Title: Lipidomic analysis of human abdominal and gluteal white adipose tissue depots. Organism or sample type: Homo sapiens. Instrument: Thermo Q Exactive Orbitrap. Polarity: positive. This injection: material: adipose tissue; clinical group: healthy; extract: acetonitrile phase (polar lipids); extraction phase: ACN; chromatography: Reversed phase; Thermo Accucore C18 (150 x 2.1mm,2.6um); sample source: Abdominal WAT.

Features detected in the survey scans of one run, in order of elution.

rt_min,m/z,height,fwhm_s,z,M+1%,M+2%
2.68,384.3116,1.3e5,19,-,-,-
2.68,316.2854,1.0e5,13,-,-,-
2.68,635.4088,7.0e4,11,-,-,-
2.68,391.2253,6.9e4,16,-,-,-
2.68,297.2067,6.6e4,16,-,-,-
2.68,563.3900,5.4e4,67,-,-,-
2.68,291.1955,3.6e4,21,-,-,-
2.73,613.4266,3.2e5,16,1,40,-
2.73,470.3516,2.1e5,19,2,53,-
2.73,331.2249,1.6e5,11,-,-,-
2.73,492.3651,1.5e5,27,2,53,-
2.73,588.4120,8.3e4,11,-,-,-
2.73,320.3166,6.5e4,13,-,-,-
2.73,560.4175,6.5e4,13,-,-,-
2.77,311.2952,1.6e5,13,-,-,-
2.77,878.6427,9.4e4,19,-,-,-
2.77,427.2466,9.3e4,16,-,-,-
2.77,356.3531,9.1e4,27,-,-,-
2.77,292.2852,5.0e4,16,-,-,-
2.81,443.4218,2.8e5,16,-,-,-
2.81,253.1804,2.4e5,21,-,-,-
2.81,448.3388,2.3e5,16,2,46,-
2.81,760.4754,2.3e5,11,-,-,-
2.81,302.3059,2.1e5,11,-,-,-
2.81,350.3063,1.2e5,21,-,-,-
2.81,450.3221,1.1e5,40,-,-,-
2.81,342.3738,8.6e4,48,-,-,-
2.81,544.3861,8.3e4,16,-,-,-
2.81,358.8547,6.5e4,120,-,-,-
2.81,783.3825,5.3e4,16,-,-,-
2.81,358.1513,4.5e4,51,-,-,-
2.81,460.2938,4.2e4,16,-,-,-
2.81,420.2969,4.0e4,53,-,-,-
2.86,418.4054,3.5e5,8,-,-,-
2.86,426.3250,2.2e5,16,2,40,-
2.86,732.4446,2.0e5,11,-,-,-
2.86,834.6164,2.0e5,16,1,49,-
2.86,546.3571,1.7e5,16,-,-,-
2.86,270.2797,1.0e5,29,-,-,-
2.86,603.3836,9.8e4,11,-,-,-
2.86,472.3644,7.8e4,16,-,-,-
2.86,541.4518,7.0e4,35,-,-,-
2.86,401.1756,4.7e4,69,-,-,-
2.90,408.2307,4.4e5,13,1,22,-
2.90,790.5899,4.3e5,16,1,46,-
2.90,804.5021,4.1e5,16,1,49,-
2.90,576.3790,1.7e5,11,-,-,-
2.90,385.1546,1.0e5,16,-,-,-
2.90,453.3990,9.1e4,35,-,-,-
2.90,363.1725,8.9e4,19,-,-,-
2.90,441.8881,7.6e4,121,-,-,-
2.90,362.2909,4.6e4,27,-,-,-
2.90,269.1751,3.8e4,13,-,-,-
2.95,728.4501,2.1e5,8,-,-,-
2.95,407.3373,1.8e5,11,-,-,-
2.95,733.4051,1.5e5,8,-,-,-
2.95,429.3196,1.1e5,16,-,-,-
2.95,384.3478,8.8e4,30,-,-,-
2.95,321.2417,6.3e4,13,-,-,-
2.95,447.8448,5.5e4,126,-,-,-
2.95,430.3902,4.9e4,35,-,-,-
2.95,428.3380,4.7e4,19,-,-,-
2.95,474.3801,4.2e4,40,-,-,-
2.95,566.8899,4.0e4,19,-,-,-
2.99,259.1696,5.3e5,13,-,-,-
2.99,464.4108,4.1e5,11,-,-,-
2.99,381.3412,2.4e5,27,-,-,-
2.99,509.8761,4.8e4,96,-,-,-
2.99,374.0637,4.8e4,21,-,-,-
2.99,515.8930,4.5e4,16,-,-,-
3.04,399.3588,2.2e5,11,-,-,-
3.04,809.4573,1.2e5,11,-,-,-
3.04,640.3944,8.6e4,72,2,69,-
3.04,342.3374,6.8e4,11,-,-,-
3.04,510.3917,5.5e4,13,-,-,-
3.08,456.1414,4.7e4,24,-,-,-
3.08,372.1668,4.2e4,51,-,-,-
3.08,261.1118,4.2e4,91,-,-,-
3.13,333.3005,3.6e5,35,1,19,-
3.13,424.8980,1.7e5,489,-,-,-
3.13,471.3455,1.5e5,13,-,-,-
3.13,329.3613,9.3e4,19,-,-,-
3.13,373.9005,8.8e4,270,-,-,-
3.13,430.8545,7.9e4,121,-,-,-
3.13,439.1513,7.6e4,94,-,-,-
3.13,624.4419,6.0e4,78,-,-,-
3.13,272.9450,4.8e4,99,-,-,-
3.17,337.2015,5.8e5,11,-,-,-
3.17,350.3271,5.3e5,32,-,-,-
3.17,395.4004,5.1e5,8,-,-,-
3.17,407.3374,1.9e5,8,-,-,-
3.17,492.8856,1.0e5,123,-,-,-
3.17,385.8736,8.4e4,75,-,-,-
3.17,498.9023,7.8e4,51,-,-,-
3.17,426.3929,7.4e4,11,-,-,-
3.17,297.2795,6.3e4,14,-,-,-
3.17,437.8761,5.7e4,59,-,-,-
3.17,311.9297,3.8e4,46,-,-,-
3.22,289.2742,5.5e5,24,1,19,-
3.22,463.1318,5.4e5,8,-,-,-
3.22,749.4004,3.4e5,13,1,45,-
3.22,744.4451,3.1e5,11,1,37,-
3.22,508.1898,2.9e5,8,-,-,-
3.22,480.1585,2.9e5,8,-,-,-
3.22,371.1017,1.7e5,16,-,-,-
3.22,411.1727,1.4e5,19,-,-,-
3.22,360.3632,1.0e5,11,-,-,-
3.22,456.2310,9.9e4,22,-,-,-
3.22,565.4053,8.0e4,35,-,-,-
3.22,290.8671,7.9e4,129,-,-,-
3.22,689.4938,6.7e4,48,-,-,-
3.22,646.3813,6.5e4,131,-,-,-
3.22,306.2432,5.3e4,118,-,-,-
3.22,334.8764,4.9e4,112,-,-,-
3.22,419.2480,4.7e4,19,-,-,-
3.22,372.0666,4.4e4,35,-,-,-
3.22,711.5072,4.0e4,24,-,-,-
3.26,363.3110,4.8e5,11,1,21,-
3.26,392.2932,3.7e5,11,-,-,-
3.26,412.3064,2.9e5,14,-,-,-
3.26,375.3226,2.7e5,208,-,-,-
3.26,306.3006,2.0e5,32,-,-,-
3.26,334.3320,1.7e5,22,-,-,-
3.26,384.3114,1.6e5,14,-,-,-
3.26,414.3586,1.5e5,30,-,-,-
3.26,266.1733,6.5e4,121,-,-,-
3.26,667.9826,5.7e4,40,-,-,-
3.26,360.3116,5.3e4,19,-,-,-
3.26,638.3100,4.9e4,22,-,-,-
3.31,311.2563,2.5e5,30,-,-,-
3.31,368.2204,8.3e4,24,-,-,-
3.31,491.3757,7.9e4,56,-,-,-
3.31,294.9396,6.9e4,101,-,-,-
3.31,287.1492,5.3e4,59,-,-,-
3.31,488.8737,4.8e4,35,-,-,-
3.31,383.1795,4.2e4,62,-,-,-
3.35,372.3477,2.5e5,22,-,-,-
3.35,516.3914,1.7e5,8,-,-,-
3.35,284.8705,1.6e5,489,-,-,-
3.40,335.2947,4.5e5,16,-,-,-
3.40,804.6038,1.6e5,21,-,-,-
3.40,404.3011,1.0e5,30,-,-,-
3.44,602.3446,5.5e5,8,-,-,-
3.44,756.4883,3.8e5,11,-,-,-
3.44,466.4108,3.6e5,19,-,-,-
3.44,785.5453,2.9e5,11,-,-,-
3.44,581.4004,2.2e5,54,-,-,-
3.44,285.3351,2.0e5,107,-,-,-
3.44,351.3305,2.0e5,51,-,-,-
3.49,480.3093,5.7e5,13,-,-,-
3.49,786.5269,5.1e5,11,-,-,-
3.49,839.3742,4.8e5,11,-,-,-
3.49,836.5051,4.4e5,13,-,-,-
3.49,760.5796,3.1e5,16,-,-,-
3.49,443.3351,2.6e5,13,-,-,-
3.49,436.2583,1.3e5,99,-,-,-
3.53,728.4516,3.8e5,8,1,36,-
3.53,421.3529,2.7e5,16,-,-,-
3.53,299.2587,2.0e5,891,-,-,-
3.53,320.3163,1.4e5,19,-,-,-
3.53,356.3894,1.1e5,131,-,-,-
3.53,322.1863,8.8e4,168,-,-,-
3.53,279.1807,8.5e4,128,-,-,-
3.53,260.1579,8.4e4,229,-,-,-
3.53,252.0505,6.0e4,29,-,-,-
3.53,545.4621,5.7e4,169,-,-,-
3.58,377.3268,5.7e5,21,1,19,-
3.58,716.5534,4.7e5,21,1,36,-
3.58,682.3646,3.4e5,107,1,43,-
3.58,637.3063,3.0e5,56,1,28,-
3.58,422.3850,1.8e5,13,-,-,-
3.58,280.2641,8.9e4,19,-,-,-
3.58,602.4282,7.6e4,16,-,-,-
3.58,560.8733,7.4e4,240,-,-,-
3.58,263.2376,7.0e4,85,-,-,-
3.58,287.1491,5.2e4,16,-,-,-
3.62,337.2356,4.2e5,11,-,-,-
3.62,360.3115,3.2e5,11,-,-,-
3.62,332.2801,1.3e5,13,-,-,-
3.62,429.2620,1.1e5,56,-,-,-
3.62,453.3438,6.1e4,30,-,-,-
3.62,513.4193,5.6e4,85,-,-,-
3.62,325.2725,5.3e4,19,-,-,-
3.66,334.3040,7.1e4,11,-,-,-
3.66,411.1730,6.4e4,75,-,-,-
3.66,425.3166,6.2e4,48,-,-,-
3.66,350.8931,6.1e4,16,-,-,-
3.66,379.8567,4.7e4,32,-,-,-
3.71,526.3157,3.0e5,11,-,-,-
3.71,378.3585,1.3e5,67,-,-,-
3.71,358.3324,5.6e4,14,-,-,-
3.76,666.4356,2.2e5,8,-,-,-
3.76,442.1261,4.6e4,56,-,-,-
3.80,764.4108,4.1e5,16,-,-,-
3.80,506.3620,3.4e5,16,1,30,-
3.80,760.4744,2.5e5,8,-,-,-
3.80,471.4533,2.1e5,13,-,-,-
3.80,477.0979,5.9e4,99,-,-,-
3.80,598.4455,5.8e4,59,-,-,-
3.84,313.3664,1.3e5,492,-,-,-
3.84,341.2696,4.2e4,19,-,-,-
3.89,390.3135,2.8e5,11,-,-,-
3.89,412.2962,1.7e5,11,-,-,-
3.89,613.4267,8.8e4,13,-,-,-
3.89,805.5059,5.8e4,16,-,-,-
3.89,336.3266,5.6e4,11,-,-,-
3.89,491.1132,5.2e4,43,-,-,-
3.94,510.3569,3.4e5,11,1,32,-
3.94,703.5410,4.3e4,22,-,-,-
3.98,418.3174,4.5e5,11,-,-,-
3.98,464.3155,3.5e5,11,-,-,-
3.98,328.3582,3.3e5,24,1,30,-
3.98,362.8666,1.3e5,112,-,-,-
3.98,446.3492,9.9e4,13,-,-,-
3.98,384.3116,7.8e4,16,-,-,-
4.02,483.3440,2.0e5,24,-,-,-
4.02,306.8524,1.9e5,492,-,-,-
4.02,443.3532,1.4e5,11,-,-,-
4.02,338.3425,1.1e5,27,-,-,-
4.02,353.3424,1.1e5,29,-,-,-
4.07,369.3849,2.5e5,13,-,-,-
4.07,457.3514,1.3e5,16,1,37,-
4.07,435.3704,1.2e5,27,-,-,-
4.07,334.8765,5.5e4,64,-,-,-
4.07,385.1549,4.5e4,19,-,-,-
4.07,341.2332,4.4e4,32,-,-,-
4.11,263.0088,5.8e5,11,-,-,-
4.11,286.2299,2.9e5,13,-,-,-
4.11,341.3535,2.8e5,11,-,-,-
4.11,650.4411,2.5e5,21,1,31,-
4.11,733.5203,1.1e5,24,2,59,-
4.11,425.3672,5.4e4,54,-,-,-
4.16,765.3744,3.2e5,13,1,43,-
4.16,298.3475,2.9e5,126,1,25,-
4.16,711.5071,1.8e5,16,2,66,-
4.16,417.3021,1.5e5,253,-,-,-
4.16,355.3693,1.0e5,11,-,-,-
4.16,430.8547,6.9e4,109,-,-,-
4.16,494.3631,6.1e4,21,-,-,-
4.16,476.3079,5.7e4,77,-,-,-
4.20,772.4766,3.3e5,13,1,49,-
4.20,391.3428,2.9e5,19,-,-,-
4.20,454.3904,2.1e5,11,-,-,-
4.20,440.3154,1.9e5,11,-,-,-
4.20,322.2726,1.8e5,11,-,-,-
4.20,689.4942,1.7e5,32,2,100,-
4.20,341.3058,1.7e5,1783,-,-,-
4.20,642.4720,5.6e4,59,-,-,-
4.20,336.1295,4.4e4,27,-,-,-
4.25,667.4809,2.8e5,35,2,81,-
4.25,518.3706,2.0e5,13,-,-,-
4.25,546.4013,1.4e5,13,-,-,-
4.29,645.4679,3.8e5,35,2,67,-
4.29,385.3798,1.6e5,13,-,-,-
4.29,270.3163,1.3e5,35,-,-,-
4.29,374.3640,8.3e4,11,-,-,-
4.29,370.3690,5.6e4,13,-,-,-
4.33,376.3195,5.5e5,11,-,-,-
4.33,371.1023,4.9e5,8,-,-,-
4.33,326.3063,4.7e5,11,-,-,-
4.33,354.3376,4.2e5,11,-,-,-
4.33,623.4544,4.2e5,27,2,64,-
4.33,399.3955,2.6e5,11,-,-,-
4.33,336.3269,2.3e5,11,-,-,-
4.33,368.2206,8.2e4,107,-,-,-
4.33,356.3533,7.6e4,70,-,-,-
4.33,388.3948,7.1e4,11,-,-,-
4.33,509.8763,5.7e4,56,-,-,-
4.33,453.3439,5.0e4,19,-,-,-
4.33,499.0801,4.8e4,46,-,-,-
4.42,802.5234,5.0e5,11,-,-,-
4.42,601.4416,4.8e5,21,2,65,-
4.42,537.2733,4.6e5,11,-,-,-
4.42,423.4321,3.0e5,8,-,-,-
4.42,392.2655,2.8e5,208,-,-,-
4.42,427.3904,1.9e5,13,-,-,-
4.42,352.2467,1.5e5,369,-,-,-
4.42,830.5555,1.2e5,11,-,-,-
4.42,253.1805,6.9e4,67,-,-,-
4.42,420.2971,6.0e4,77,-,-,-
4.42,442.7923,4.9e4,29,-,-,-
4.47,579.4282,4.7e5,27,2,68,-
4.47,256.2642,3.2e5,21,-,-,-
4.47,261.1122,5.4e4,56,-,-,-
4.47,452.3387,5.2e4,29,-,-,-
4.51,557.4151,5.3e5,24,2,49,-
4.51,359.2056,7.5e4,123,-,-,-
4.56,535.4020,5.0e5,43,2,52,-
4.56,282.2799,3.8e5,13,-,-,-
4.56,788.5079,2.6e5,11,-,-,-
4.56,314.3060,1.5e5,13,-,-,-
4.56,550.3883,9.6e4,11,-,-,-
4.56,364.2969,7.5e4,72,-,-,-
4.56,622.4104,6.6e4,11,-,-,-
4.56,306.2433,5.7e4,77,-,-,-
4.60,546.3545,6.1e5,13,1,25,-
4.60,734.4973,3.2e5,11,-,-,-
4.60,395.2888,8.7e4,21,-,-,-
4.60,390.3229,6.9e4,51,-,-,-
4.60,374.0640,6.0e4,82,-,-,-
4.60,336.1294,5.7e4,13,-,-,-
4.60,358.1514,5.2e4,59,-,-,-
4.65,513.3891,3.7e5,35,2,60,-
4.65,270.2798,3.0e5,11,-,-,-
4.65,458.4216,2.1e5,11,-,-,-
4.65,482.8562,5.9e4,99,-,-,-
4.65,277.2169,5.9e4,109,-,-,-
4.65,417.8038,5.5e4,27,-,-,-
4.69,364.3429,3.7e5,13,-,-,-
4.69,491.3757,3.6e5,48,2,59,-
4.69,347.3164,2.2e5,11,-,-,-
4.69,400.3797,2.0e5,19,-,-,-
4.69,393.2909,2.0e5,16,-,-,-
4.69,398.3275,7.7e4,13,-,-,-
4.69,806.5553,6.2e4,11,-,-,-
4.69,746.5635,5.1e4,50,-,-,-
4.69,384.3480,5.0e4,45,-,-,-
4.73,1146.6983,4.0e5,11,-,-,-
4.73,259.1699,4.0e5,13,-,-,-
4.73,363.2936,3.4e5,107,-,-,-
4.73,712.4549,1.7e5,13,-,-,-
4.73,581.4008,1.6e5,13,-,-,-
4.73,408.3098,1.4e5,74,-,-,-
4.73,760.4772,7.7e4,27,-,-,-
4.73,376.2705,5.6e4,56,-,-,-
4.73,769.3932,5.4e4,29,-,-,-
4.73,269.1754,4.9e4,16,-,-,-
4.78,469.3630,2.3e5,27,2,47,-
4.78,920.6900,9.8e4,37,-,-,-
4.78,607.0962,5.5e4,19,-,-,-
4.82,303.2902,2.7e5,11,-,-,-
4.82,447.3488,1.5e5,80,-,-,-
4.82,325.2723,1.3e5,32,-,-,-
4.82,876.6637,1.2e5,27,-,-,-
4.82,814.0766,1.0e5,72,-,-,-
4.87,409.3115,3.8e5,16,-,-,-
4.87,428.3296,3.4e5,13,-,-,-
4.87,410.3186,2.7e5,11,-,-,-
4.87,548.3952,2.3e5,24,-,-,-
4.87,592.4210,7.9e4,37,3,87,-
4.87,391.8302,6.4e4,104,-,-,-
4.87,412.4161,6.0e4,13,-,-,-
4.91,520.3645,2.1e5,11,-,-,-
4.91,832.6371,1.5e5,29,1,47,-
4.91,563.0707,1.1e5,64,3,93,-
4.91,385.2357,9.8e4,74,-,-,-
4.91,510.4378,9.2e4,40,-,-,-
4.91,375.8450,6.0e4,66,-,-,-
4.91,490.3759,5.7e4,51,-,-,-
4.95,788.6110,1.6e5,29,-,-,-
4.95,414.1838,1.2e5,366,-,-,-
4.95,302.1451,8.9e4,120,-,-,-
4.95,577.7463,8.0e4,61,3,169,-
4.95,287.1494,7.3e4,64,-,-,-
4.95,835.5875,5.8e4,32,2,148,-
4.95,281.1750,5.5e4,101,-,-,-
4.95,304.1550,5.3e4,19,-,-,-
5.00,830.5549,5.8e5,13,1,54,18
5.00,950.6122,4.7e5,11,-,-,-
5.00,792.0635,1.9e5,29,-,-,-
5.00,533.7197,1.7e5,56,3,98,-
5.00,548.7297,1.5e5,40,3,65,-
5.00,399.3591,8.8e4,13,-,-,-
5.00,356.2797,8.4e4,21,-,-,-
5.04,340.3946,5.3e5,45,1,27,-
5.04,769.5486,2.7e5,58,2,102,-
5.04,744.5851,2.1e5,16,-,-,-
5.04,813.5759,9.6e4,69,-,-,-
5.04,466.4118,8.3e4,56,-,-,-
5.09,504.3694,2.4e5,19,3,46,-
5.09,519.0442,1.7e5,64,3,103,-
5.09,431.3848,1.5e5,42,-,-,-
5.09,981.5838,1.3e5,13,-,-,-
5.09,737.4006,5.8e4,13,-,-,-
5.09,328.0822,5.7e4,45,-,-,-
5.13,458.4217,5.3e5,13,1,26,-
5.13,747.5356,4.4e5,53,2,78,-
5.13,700.5586,1.8e5,16,-,-,-
5.13,461.8302,6.9e4,37,-,-,-
5.18,916.6068,3.6e5,8,1,68,-
5.18,379.2359,2.6e5,27,-,-,-
5.18,447.2234,1.1e5,27,-,-,-
5.18,445.4455,1.0e5,32,-,-,-
5.18,422.3853,8.1e4,13,-,-,-
5.18,372.0668,7.2e4,40,-,-,-
5.18,395.3893,6.4e4,27,-,-,-
5.18,261.1120,6.3e4,32,-,-,-
5.22,697.2659,6.0e5,11,-,-,-
5.22,510.3936,2.8e5,13,-,-,-
5.22,656.5320,2.4e5,13,-,-,-
5.22,678.4723,1.2e5,13,-,-,-
5.22,312.2537,6.7e4,350,-,-,-
5.26,386.4001,1.8e5,11,-,-,-
5.26,317.3056,1.0e5,69,-,-,-
5.26,255.2325,7.2e4,123,-,-,-
5.26,453.3264,7.0e4,107,-,-,-
5.26,515.2111,6.8e4,16,-,-,-
5.31,876.5751,5.2e5,11,1,54,-
5.31,448.3221,4.4e5,11,-,-,-
5.31,444.4422,3.2e5,27,-,-,-
